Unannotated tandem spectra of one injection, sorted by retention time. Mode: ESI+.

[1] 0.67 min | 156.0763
    Peak m/z       I(rel)
     85.0605            9
    113.0577            6
    115.0229           10
    120.0796            7
    133.0143           10
    140.0496            6
    142.9654            8
    156.0747          100

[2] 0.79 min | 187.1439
    Peak m/z       I(rel)
     81.0278            4
     83.0864            3
     84.9568            3
     86.0957           19
     87.0987            2
    102.9688            3
    103.9957            6
    114.0869            7
    128.0588            2
    128.1053           17
    130.0632            4
    145.1126            3
    145.1348           38
    146.1410            3
    147.9557            3
    159.9657            3
    167.0525            2
    169.1141            2
    169.1372            3
    169.1596            7
    173.9903            4
    181.9465            3
    187.1455          100

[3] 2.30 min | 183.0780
    Peak m/z       I(rel)
     84.9622            9
     90.0447            9
     91.0227           14
    102.9453           12
    119.0129           13
    119.0835           14
    125.0572           12
    125.9483            9
    126.0408           14
    141.9552           10
    159.9689           38
    161.9742            5
    163.0220            9
    183.0766          100

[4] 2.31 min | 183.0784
    Peak m/z       I(rel)
     84.9588            7
     90.9496            9
    100.9885            7
    112.9900            6
    113.9626            4
    116.9656            4
    121.0273            9
    122.0369            5
    123.0433            6
    123.1143            4
    126.0436            6
    131.9783            4
    139.0515           17
    141.9527            7
    145.0048            6
    148.0564            7
    155.0245            5
    161.0650            9
    181.0372            9
    183.0792          100

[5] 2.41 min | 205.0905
    Peak m/z       I(rel)
     84.9565            5
     86.9892            8
    100.9915           11
    113.0369           10
    114.0365           13
    128.9850            4
    139.0479            4
    146.0690            8
    161.0639           33
    163.1591            6
    183.0775           33
    205.0906          100

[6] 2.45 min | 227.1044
    Peak m/z       I(rel)
     85.0619            3
     98.9738            3
    100.9868            3
    122.0467            3
    137.0116            3
    139.9999            4
    145.0155            3
    153.0410            3
    155.0539            4
    161.0647            6
    163.0266            9
    166.0657            3
    171.0007            4
    181.0445            3
    183.0320            3
    183.0766            4
    187.0282            2
    189.0426            3
    191.1057            3
    205.0871           11
    207.0546            8
    208.0712            2
    209.1216            2
    225.0625            3
    227.1049          100

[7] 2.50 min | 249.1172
    Peak m/z       I(rel)
     89.0544            4
    110.9744            3
    119.0005            6
    124.9918            4
    125.0362            4
    138.0836            2
    148.0585            3
    161.0076            4
    161.0602            4
    163.0283           10
    165.0062            2
    181.0369            6
    189.0411            2
    190.0482            3
    199.0475            2
    201.0039            4
    205.0429            3
    207.0416            8
    208.0540            2
    209.0616            2
    211.0496            3
    225.0530            2
    226.8430            3
    227.1110            3
    227.2542            2
    227.8156            2
    240.9978            3
    249.1168          100

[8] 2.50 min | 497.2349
    Peak m/z       I(rel)
     86.0920            4
     87.0292            5
     89.1045            4
    101.0686            4
    110.0711            4
    120.0806            4
    123.0481            6
    129.0669           11
    138.0553            4
    140.9931            4
    144.0627            4
    144.0847            4
    161.0566            4
    167.0780            4
    171.0753            5
    199.0028            4
    217.0810            4
    218.0433            4
    241.0975           11
    283.0413            4
    284.0947            7
    300.1434            4
    302.0945            5
    326.0708            4
    330.9658            6
    338.0644            6
    353.1425            4
    363.1797            4
    387.1429            4
    437.2444           22
    438.2410           11
    460.1161            6
    461.1254            7
    483.9079            4
    495.2398          100
    497.2371           99

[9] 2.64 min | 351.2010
    Peak m/z       I(rel)
     89.0587           90
    111.0722           15
    133.0845           51
    144.0788           77
    151.1028           13
    155.1001           27
    164.1022           15
    166.0922           95
    175.0916           21
    177.1143          100
    179.1072           16
    188.1056           65
    199.1314           21
    210.1128           67
    219.1184           22
    221.1345           34
    232.1304           41
    236.0464           13
    243.1587           13
    254.1418           22
    265.1602           21
    305.7033           13
    331.1727           20
    335.1578           31
    340.2133           39
    348.1927           18
    348.6931           14
    351.2013           71

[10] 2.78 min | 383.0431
    Peak m/z       I(rel)
     85.0291            3
    107.0788            3
    124.0752            3
    145.0346            4
    147.0732            3
    153.0185           32
    163.0389            3
    166.0921            4
    171.0306            3
    177.0579           21
    178.0535            3
    179.0318           12
    189.0883            3
    195.1402            3
    210.1175            3
    223.0235            3
    250.1159            3
    272.1712            4
    285.0797            3
    291.0929            3
    298.1465            3
    303.0867          100
    303.2790            3
    304.0865           11
    305.0902            6
    319.1483            3
    332.1454            3
    334.0858            3
    343.1611            4
    366.1573            3
    368.1522            2
    373.6989            3
    375.1789            3
    381.1369            4
    381.2074            3
    383.0441           54

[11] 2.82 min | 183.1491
    Peak m/z       I(rel)
     75.0252            6
     81.0697            7
     89.9392            4
    117.9550            4
    125.9845            4
    134.9930            6
    136.9502            4
    140.0567            7
    141.9580           11
    154.1135            4
    156.1397           44
    156.9811            5
    157.1513            6
    158.1465            6
    159.9716            5
    161.0964           10
    183.1507          100

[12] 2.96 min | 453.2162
    Peak m/z       I(rel)
    109.1004           25
    110.1045            2
    111.1136            4
    127.1106          100
    128.1151            8
    129.1266            4
    148.0043            2
    159.0794            3
    161.0647            3
    169.1316            2
    179.0907            2
    207.0701            3
    240.0559            2
    261.1484            2
    281.1594            2
    283.1693            4
    300.1285            2
    302.1746            2
    307.0925            2
    309.0999            4
    319.1546            3
    323.1547            3
    325.0989            4
    345.1167            2
    346.1183            3
    353.3619            4
    371.1828            2
    381.2866            3
    389.6854            3
    391.7136            2
    409.2049            3
    422.1658            2
    435.2893            5
    451.1147            2
    451.2593            5

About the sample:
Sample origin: Homo sapiens
Mass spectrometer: maXis
Run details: material: feces; method: reverse phase C18, ESI positive, maXis II; clinical group: liver cirrhosis; extract: methanol-water (1:1)
Dataset: twin study
MassIVE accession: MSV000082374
